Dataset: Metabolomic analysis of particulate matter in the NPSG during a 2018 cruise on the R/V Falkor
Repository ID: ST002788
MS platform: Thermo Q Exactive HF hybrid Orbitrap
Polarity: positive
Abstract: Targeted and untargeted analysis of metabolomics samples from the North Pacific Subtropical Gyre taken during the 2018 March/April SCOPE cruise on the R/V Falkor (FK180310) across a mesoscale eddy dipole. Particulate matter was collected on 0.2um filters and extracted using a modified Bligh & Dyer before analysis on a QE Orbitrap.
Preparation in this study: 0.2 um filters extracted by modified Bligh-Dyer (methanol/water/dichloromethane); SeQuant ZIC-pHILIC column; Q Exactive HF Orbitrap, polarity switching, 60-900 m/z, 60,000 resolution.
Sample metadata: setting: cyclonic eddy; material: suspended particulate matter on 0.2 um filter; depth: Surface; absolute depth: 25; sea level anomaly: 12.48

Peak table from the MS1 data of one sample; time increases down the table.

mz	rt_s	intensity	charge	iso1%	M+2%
143.070	467	8.6e4	-	-	-
124.038	468	5.9e4	-	-	-
221.117	468	5.6e4	-	-	-
313.143	468	4.7e4	-	-	-
450.270	468	4.5e4	-	-	-
172.181	469	5.0e4	-	-	-
168.044	470	5.3e4	-	-	-
140.107	470	5.0e4	-	-	-
117.091	470	4.0e4	-	-	-
106.087	471	3.3e5	-	-	-
190.144	471	1.1e5	-	-	-
182.045	471	6.8e4	-	-	-
166.046	472	3.3e5	-	-	-
339.345	472	2.5e5	-	-	-
144.085	472	1.4e5	-	-	-
176.092	472	1.4e5	-	-	-
113.071	472	5.4e4	-	-	-
184.105	472	5.1e4	-	-	-
133.099	473	1.1e5	-	-	-
280.264	473	1.1e5	-	-	-
172.133	473	1.0e5	-	-	-
241.003	473	6.6e4	-	-	-
277.199	473	5.0e4	-	-	-
256.264	473	4.7e4	-	-	-
284.295	474	5.5e4	-	-	-
286.165	474	5.3e4	-	-	-
268.154	474	4.0e4	-	-	-
127.050	474	6.0e4	-	-	-
102.128	474	6.0e4	-	-	-
139.087	474	5.1e4	-	-	-
142.054	474	5.0e4	-	-	-
152.082	474	4.9e4	-	-	-
274.129	474	4.3e4	-	-	-
292.014	475	2.4e5	-	-	-
239.957	475	1.5e5	-	-	-
251.985	475	6.9e4	-	-	-
244.118	475	6.3e4	-	-	-
141.054	475	5.3e4	-	-	-
289.165	475	5.1e4	-	-	-
196.933	475	4.8e4	-	-	-
404.228	475	4.8e4	-	-	-
152.057	476	2.8e5	-	-	-
223.977	476	2.6e5	-	-	-
82.945	476	2.6e5	-	-	-
129.102	476	2.4e5	-	-	-
211.097	476	1.1e5	-	-	-
198.040	476	1.1e5	-	-	-
216.123	476	9.6e4	-	-	-
228.131	476	8.0e4	-	-	-
165.051	476	7.9e4	-	-	-
126.103	476	7.6e4	-	-	-
122.072	476	7.2e4	-	-	-
264.181	476	6.5e4	-	-	-
103.087	476	6.4e4	-	-	-
247.166	476	6.3e4	-	-	-
253.180	476	6.0e4	-	-	-
232.191	476	5.9e4	-	-	-
111.067	476	5.8e4	-	-	-
101.071	476	5.7e4	-	-	-
244.912	476	5.7e4	-	-	-
117.091	476	5.3e4	-	-	-
244.191	476	5.2e4	-	-	-
273.170	476	5.2e4	-	-	-
153.102	476	5.0e4	-	-	-
168.052	477	1.8e5	-	-	-
151.042	477	1.4e5	-	-	-
229.154	477	8.8e4	-	-	-
112.040	477	7.2e4	-	-	-
226.144	477	5.6e4	-	-	-
94.546	478	2.1e5	-	-	-
183.063	478	5.2e4	-	-	-
149.060	478	4.5e4	-	-	-
271.190	479	4.5e4	-	-	-
101.026	479	3.9e4	-	-	-
198.997	480	6.8e4	-	-	-
119.069	480	5.6e4	-	-	-
145.061	480	5.5e4	-	-	-
148.043	481	2.7e5	-	-	-
337.205	481	5.6e4	-	-	-
241.954	481	5.5e4	-	-	-
218.103	483	4.9e4	-	-	-
153.066	483	4.3e4	-	-	-
84.056	483	4.3e4	-	-	-
167.154	483	4.2e4	-	-	-
108.081	484	5.7e4	-	-	-
212.113	484	5.6e4	-	-	-
147.081	484	4.4e4	-	-	-
233.124	485	3.1e5	-	-	-
136.105	485	5.8e4	-	-	-
251.164	485	5.7e4	-	-	-
310.310	485	5.6e4	-	-	-
222.149	485	5.6e4	-	-	-
145.001	485	5.2e4	-	-	-
290.269	485	4.7e4	-	-	-
237.959	486	1.0e5	-	-	-
296.606	486	5.9e4	-	-	-
410.239	486	3.8e4	-	-	-
198.931	487	7.4e4	-	-	-
192.102	487	6.1e4	-	-	-
183.113	487	5.5e4	-	-	-
